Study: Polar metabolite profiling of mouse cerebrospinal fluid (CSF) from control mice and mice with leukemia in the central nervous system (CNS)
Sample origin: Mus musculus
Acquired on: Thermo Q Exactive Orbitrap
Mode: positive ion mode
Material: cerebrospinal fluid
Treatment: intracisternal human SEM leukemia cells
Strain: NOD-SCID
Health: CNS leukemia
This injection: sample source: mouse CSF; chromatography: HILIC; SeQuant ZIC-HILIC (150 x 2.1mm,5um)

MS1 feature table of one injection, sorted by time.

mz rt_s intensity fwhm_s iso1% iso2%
327.070 453 6.4e5 19 - -
357.081 453 6.3e5 25 - -
454.176 453 6.3e5 14 - -
177.087 453 5.9e5 45 - -
444.149 453 5.6e5 13 - -
215.175 453 4.4e5 10 - -
196.071 453 4.1e5 16 - -
110.060 453 3.5e5 14 - -
241.034 453 3.3e5 14 - -
168.076 453 3.1e5 40 - -
276.195 453 2.6e5 25 - -
139.018 453 2.4e5 11 - -
123.044 454 1.4e6 14 - -
365.118 454 1.1e6 19 - -
212.102 454 1.0e6 21 - -
231.170 454 7.9e5 19 - -
127.076 454 7.3e5 13 - -
147.044 454 7.2e5 11 - -
119.049 454 7.0e5 11 - -
156.074 454 6.2e5 14 - -
293.133 454 5.5e5 130 - -
120.044 454 4.9e5 24 - -
155.034 454 4.9e5 32 - -
234.077 454 4.7e5 54 - -
219.133 454 4.1e5 16 - -
125.107 454 4.1e5 65 - -
184.051 454 3.7e5 10 - -
390.138 454 3.3e5 35 - -
117.138 454 2.9e5 16 - -
175.107 454 2.8e5 10 - -
285.057 456 1.4e6 22 - -
130.067 456 1.2e6 16 - -
204.123 456 1.1e6 8 - -
213.123 456 7.3e5 30 - -
286.139 456 6.5e5 11 - -
127.086 456 5.7e5 27 - -
173.081 456 3.4e5 8 - -
183.029 456 2.9e5 16 - -
170.081 456 2.4e5 11 - -
227.054 457 9.5e5 29 - -
